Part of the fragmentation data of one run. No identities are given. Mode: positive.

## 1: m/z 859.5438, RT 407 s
Peak m/z  I [%]
133.0583  1
177.0876  1
565.5190  1
693.4359  1
859.5421  100

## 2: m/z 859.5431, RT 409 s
Peak m/z  I [%]
145.0226  1
197.1064  1
563.5012  1
565.5131  2
697.4934  1
739.4426  1
857.1943  1
859.5436  100

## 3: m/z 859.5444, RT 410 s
Peak m/z  I [%]
177.0891  2
565.5225  1
856.2139  2
857.2089  1
859.5436  100

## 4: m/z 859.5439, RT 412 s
Peak m/z  I [%]
565.5197  3
857.2003  3
859.5450  100

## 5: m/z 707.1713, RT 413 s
Peak m/z  I [%]
167.0307  2
194.9802  7
223.0428  7
224.0470  3
225.0269  2
225.0447  3
227.0214  2
266.9802  2
281.0394  3
284.9973  4
286.9930  4
299.0484  9
300.0562  2
301.0482  7
311.2809  4
342.9999  3
355.0598  7
356.0628  4
357.0605  12
358.0604  4
359.0187  6
360.0200  3
361.0164  5
371.0915  2
372.0945  3
373.0835  3
429.0780  2
430.0822  2
431.0784  3
432.0883  2
447.1098  2
523.4698  2
537.4865  8
593.5686  2
705.4845  3
707.1718  100

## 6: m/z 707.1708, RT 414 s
Peak m/z  I [%]
149.0188  1
167.0302  2
194.9836  3
223.0456  5
224.0435  2
225.0274  3
226.0257  2
227.0186  1
266.9853  2
268.9789  1
281.0396  2
284.9957  3
285.9954  1
286.9952  4
297.0688  1
299.0501  5
300.0500  4
301.0468  4
302.0522  1
311.2793  2
343.0070  1
355.0620  9
356.0621  8
357.0608  10
358.0588  3
359.0201  4
360.0199  5
361.0173  3
362.0200  2
371.0909  2
373.0908  3
429.0805  1
430.0873  1
431.0787  2
537.4907  3
707.1707  100

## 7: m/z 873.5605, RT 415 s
Peak m/z  I [%]
355.2426  1
708.1777  1
873.5602  100

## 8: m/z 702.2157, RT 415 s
Peak m/z  I [%]
73.0092  9
91.0231  5
149.0177  10
167.0308  15
194.9798  14
223.0442  32
224.0474  10
225.0236  19
226.0244  6
266.9845  10
281.0410  10
282.0422  5
284.9969  24
285.9966  12
286.9873  5
297.0696  7
299.0481  56
300.0519  17
301.0474  13
311.2829  6
312.2846  8
341.0116  14
342.0020  5
355.0585  100
356.0616  45
357.0586  20
359.0199  52
360.0196  21
361.0191  8
369.2564  5
371.0915  25
372.0931  12
373.0741  6
429.0816  19
430.0879  7
445.1128  7

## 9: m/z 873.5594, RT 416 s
Peak m/z  I [%]
194.9807  1
873.5599  100

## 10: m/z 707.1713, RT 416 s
Peak m/z  I [%]
194.9803  4
223.0471  4
224.0463  4
225.0310  3
226.0298  3
283.0324  2
284.9967  3
285.9957  2
286.9923  2
299.0498  7
300.0504  2
301.0446  4
311.2803  3
343.0038  2
355.0613  10
356.0617  7
357.0593  14
358.0539  3
359.0197  5
360.0198  4
361.0190  5
362.0218  2
371.0906  3
373.0905  2
374.0892  2
429.0834  2
431.0764  5
432.0888  2
495.2623  3
523.4729  2
537.4833  4
551.3305  2
607.3832  2
704.4554  2
705.3523  2
707.1700  100

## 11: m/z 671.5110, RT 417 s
Peak m/z  I [%]
95.0516  4
96.9934  2
97.0671  3
108.9962  7
109.0676  7
111.0848  5
127.0100  5
137.1028  3
145.0220  2
183.0448  3
201.0530  3
283.2494  92
284.2530  23
285.2272  9
286.2303  2
299.2444  15
300.2493  4
311.2820  100
312.2866  28
313.2873  4
327.2374  3
328.2467  2
355.2371  16
356.2440  5
359.0174  3
360.0159  4
369.2575  11
370.2570  2
551.5030  2
668.6191  31
669.6255  17

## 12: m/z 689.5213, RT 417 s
Peak m/z  I [%]
80.9970  9
81.0329  10
84.9915  25
85.0652  8
95.0510  22
96.9947  13
97.0673  13
99.0100  11
108.9961  30
109.0694  19
111.0847  28
123.0862  25
125.1029  12
127.0090  28
137.1046  29
145.0227  83
146.0280  6
151.1199  9
193.1724  17
211.1855  47
225.2035  16
229.2001  6
243.2113  6
285.2268  16
299.2445  23
355.2380  100
356.2433  30
357.2522  5
360.0162  7
369.2553  57
370.2599  15
373.2507  36
374.2509  7
387.2675  22
686.4412  57
687.4465  25

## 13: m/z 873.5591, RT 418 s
Peak m/z  I [%]
873.5599  100

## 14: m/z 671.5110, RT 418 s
Peak m/z  I [%]
108.9970  3
137.1061  2
183.0452  2
212.1882  2
283.2485  100
284.2540  19
285.2279  7
299.2426  7
300.2453  3
311.2828  91
312.2852  18
313.2835  4
355.2379  13
369.2559  4
370.2551  3
551.5033  3
668.6193  20
669.6238  16

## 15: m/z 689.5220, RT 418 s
Peak m/z  I [%]
83.0502  6
84.9935  22
85.0653  10
95.0503  24
97.0663  13
108.9961  28
109.0703  18
111.0849  15
123.0868  25
125.1030  6
127.0092  24
137.1053  17
145.0232  53
151.1216  8
193.1737  12
194.9807  8
207.1886  10
211.1851  56
212.1890  15
225.2058  6
229.1987  12
285.2289  13
299.2426  12
309.2649  8
355.2400  74
356.2429  16
369.2558  49
370.2582  9
373.2534  20
374.2518  7
387.2680  16
509.4563  10
566.5164  8
685.4308  8
686.4412  100
687.4451  22

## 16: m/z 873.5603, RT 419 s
Peak m/z  I [%]
323.0900  1
873.5597  100

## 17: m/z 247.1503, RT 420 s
Peak m/z  I [%]
83.0235  3
98.0281  2
107.0284  3
120.0505  9
124.0571  100
125.0591  5
148.0598  24
149.0585  2
153.0399  3
154.0483  11
165.0903  4

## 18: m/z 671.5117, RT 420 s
Peak m/z  I [%]
108.9961  3
109.0714  3
127.0090  6
137.1042  5
211.1845  4
229.1402  2
283.2493  100
284.2542  15
285.2323  5
299.2452  10
311.2825  94
312.2855  24
313.2850  3
327.2399  3
355.2388  12
356.2372  4
360.0155  2
369.2620  6
370.2607  2
551.5041  2
552.5078  2
668.6207  31
669.3611  2
669.6248  18

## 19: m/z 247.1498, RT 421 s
Peak m/z  I [%]
83.0239  4
107.0281  7
120.0498  13
124.0573  100
125.0600  7
148.0602  28
149.0623  3
154.0482  4
165.0891  10

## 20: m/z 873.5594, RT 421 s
Peak m/z  I [%]
369.2549  1
711.5084  1
873.5598  100

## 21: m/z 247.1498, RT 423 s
Peak m/z  I [%]
83.0231  3
98.0263  5
103.0221  2
107.0279  8
120.0509  16
124.0570  100
125.0596  6
148.0605  28
154.0483  10
165.0892  13

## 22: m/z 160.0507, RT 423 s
Peak m/z  I [%]
115.0231  17
117.0269  19
120.0247  7
130.0364  100
131.0407  12
132.0514  31
142.0386  19
143.0461  32
158.0328  7
160.0502  40

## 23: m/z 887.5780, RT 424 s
Peak m/z  I [%]
887.5758  100

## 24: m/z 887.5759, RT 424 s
Peak m/z  I [%]
370.2597  1
887.5754  100

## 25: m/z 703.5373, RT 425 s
Peak m/z  I [%]
80.9968  3
81.0332  5
83.0498  3
84.9920  10
95.0509  11
96.9949  7
97.0670  7
99.0112  3
108.9960  14
109.0696  14
111.0855  14
123.0871  15
125.1026  13
127.0100  24
137.1049  11
145.0230  38
146.0274  4
151.1222  11
194.9813  6
207.1910  21
208.1949  3
225.2018  28
226.2063  5
243.2134  8
261.2271  5
299.2448  24
300.2492  6
327.2422  4
369.2541  100
370.2590  24
371.2599  3
387.2669  34
388.2684  9
523.4730  5
551.3266  3
607.3900  3

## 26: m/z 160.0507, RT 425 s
Peak m/z  I [%]
103.0207  6
115.0230  26
117.0270  18
119.0307  4
130.0357  100
131.0401  8
132.0525  32
142.0396  8
143.0247  5
143.0457  22
160.0503  43

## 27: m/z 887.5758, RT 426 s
Peak m/z  I [%]
887.5763  100

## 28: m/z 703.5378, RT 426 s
Peak m/z  I [%]
68.9946  3
80.9966  5
81.0327  3
83.0491  4
84.9927  15
85.0646  3
95.0509  14
96.9946  9
97.0670  12
108.9961  17
109.0692  15
111.0855  15
123.0871  13
125.1028  8
127.0092  22
137.1041  15
138.1084  3
145.0227  42
146.0280  3
151.1220  12
194.9816  3
207.1902  17
208.1945  3
225.2022  28
226.2045  4
243.2143  10
299.2449  23
300.2489  4
327.2425  3
369.2545  100
370.2583  29
371.2625  3
387.2659  32
388.2704  9
523.4670  3
551.3295  3

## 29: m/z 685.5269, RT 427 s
Peak m/z  I [%]
71.0479  4
80.9970  8
81.0326  10
83.0487  5
85.0646  7
95.0517  13
97.0682  7
99.0095  3
103.0069  3
108.9957  21
109.0682  8
111.0857  5
123.0876  13
125.1034  7
127.0105  12
137.1050  14
145.0232  6
151.1222  7
183.0440  12
201.0524  8
207.1898  12
225.2036  12
243.2131  4
261.2234  3
283.2479  5
297.2312  6
297.2646  7
299.2448  89
300.2495  21
311.2829  12
327.2430  16
369.2544  100
370.2587  23
523.4715  4
682.6368  4
685.5199  6

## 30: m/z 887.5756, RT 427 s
Peak m/z  I [%]
887.5753  100

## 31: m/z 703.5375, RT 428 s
Peak m/z  I [%]
68.9938  3
71.0479  3
80.9966  4
81.0334  7
83.0495  3
84.9921  13
85.0651  3
95.0512  14
96.9947  7
97.0674  9
108.9962  17
109.0691  12
111.0851  15
123.0872  16
125.1022  8
127.0092  25
137.1041  17
145.0224  41
146.0271  4
151.1221  9
165.1375  3
194.9804  3
207.1903  17
208.1916  4
225.2032  26
226.2078  6
243.2146  10
261.2270  5
299.2448  23
300.2514  5
369.2546  100
370.2573  25
371.2614  4
387.2657  34
388.2701  9
523.4656  5

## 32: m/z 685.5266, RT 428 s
Peak m/z  I [%]
71.0464  4
80.9966  4
81.0324  6
83.0491  4
95.0512  16
97.0675  4
99.0120  4
108.9959  21
109.0693  13
111.0859  7
123.0876  14
125.1027  4
127.0105  16
137.1045  11
145.0230  4
151.1214  7
183.0421  9
201.0525  6
207.1913  8
225.2036  11
243.2157  5
283.2510  5
297.2307  5
297.2605  5
299.2447  78
300.2479  21
311.2810  9
312.2867  4
327.2415  12
328.2476  5
369.2542  100
370.2576  26
383.2666  4
398.3585  4
407.2770  4
685.5286  4

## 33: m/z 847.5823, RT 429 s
Peak m/z  I [%]
80.9982  3
95.0511  4
96.9957  4
97.0675  4
108.9971  9
109.0693  6
123.0865  3
125.1011  3
127.0110  14
137.1037  5
145.0213  4
151.1201  4
159.0398  3
171.0414  3
183.0427  13
201.0540  6
207.1902  6
225.2040  7
243.2167  4
283.2484  4
297.2281  8
299.2447  100
300.2488  17
327.2404  9
328.2463  3
369.2540  68
370.2575  16
371.2593  3
387.2627  7
388.2688  4
407.2739  4
425.2840  5
443.2935  4
523.4680  8
524.4724  4
685.5233  2

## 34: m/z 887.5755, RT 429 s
Peak m/z  I [%]
887.5751  100

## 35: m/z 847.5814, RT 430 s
Peak m/z  I [%]
80.9971  4
81.0328  6
96.9926  11
108.9971  11
109.0705  6
111.0873  6
115.0071  5
123.0871  6
127.0095  18
128.0132  4
137.1032  4
145.0226  11
151.1244  6
165.0350  3
183.0418  22
201.0534  11
207.1904  8
208.1964  4
225.2032  9
243.2146  4
297.2300  13
298.2355  4
299.2450  100
300.2489  19
301.2534  5
327.2391  11
369.2544  93
370.2579  30
373.2451  4
387.2654  9
407.2698  10
425.2789  6
426.2838  4
443.2900  6
523.4695  17
524.4763  5

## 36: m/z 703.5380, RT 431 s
Peak m/z  I [%]
80.9971  6
81.0337  4
83.0497  4
84.9927  12
85.0648  3
95.0518  12
96.9949  7
97.0672  6
108.9967  13
109.0695  12
111.0850  15
123.0873  16
125.1030  9
127.0099  23
137.1049  15
145.0229  42
146.0274  3
151.1217  11
194.9807  5
207.1901  21
208.1955  4
225.2025  22
243.2134  10
244.2180  3
261.2271  5
299.2454  25
300.2511  6
327.2397  3
369.2545  100
370.2585  24
371.2589  4
387.2653  30
388.2698  8
495.2591  4
551.3232  3
607.3920  4

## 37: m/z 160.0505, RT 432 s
Peak m/z  I [%]
105.0386  5
115.0229  27
116.0248  6
117.0264  19
130.0360  100
131.0396  12
132.0522  32
142.0378  12
143.0447  28
158.0348  5
160.0504  55

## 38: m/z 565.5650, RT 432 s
Peak m/z  I [%]
281.2808  17
282.2654  100
283.2690  27
284.2831  4
285.2831  2
299.2921  23
300.2961  5
309.3153  12
310.2988  95
311.3010  22
312.3081  7
327.3238  18
328.3321  5
565.5675  5

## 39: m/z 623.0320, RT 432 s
Peak m/z  I [%]
125.9618  4
269.9212  5
287.9333  5
289.9299  6
290.9129  5
291.9259  4
309.9395  4
329.9466  4
331.9429  12
333.9391  4
351.9511  9
352.9347  4
353.9454  5
373.9558  4
391.9686  4
393.9621  22
395.9614  4
413.9703  17
415.9658  14
455.9846  20
457.9803  6
475.9901  23
477.9846  40
478.9843  4
540.0039  100
541.0056  11
558.0145  33
559.0178  4
623.0317  76

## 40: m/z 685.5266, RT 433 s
Peak m/z  I [%]
80.9975  16
81.0337  13
83.0508  7
95.0510  16
96.9953  5
97.0671  7
99.0109  6
108.9957  19
109.0696  15
111.0858  17
123.0873  13
125.1024  8
127.0106  11
137.1034  8
145.0246  7
183.0409  8
207.1892  15
225.2036  10
261.2238  5
283.2480  11
297.2313  11
297.2654  10
299.2455  100
300.2491  26
311.2822  25
312.2825  8
327.2420  22
328.2478  6
369.2527  92
370.2574  33
387.2682  5
407.2708  5
523.4723  10
565.5202  8
682.6342  9
683.6457  5

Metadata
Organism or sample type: Micrococcus sp.
Instrument: impact HD
Study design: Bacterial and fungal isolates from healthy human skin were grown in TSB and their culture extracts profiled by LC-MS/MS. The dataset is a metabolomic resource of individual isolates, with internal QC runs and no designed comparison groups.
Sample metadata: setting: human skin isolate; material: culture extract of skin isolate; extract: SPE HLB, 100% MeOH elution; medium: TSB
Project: Human Skin Microbiome Isolates
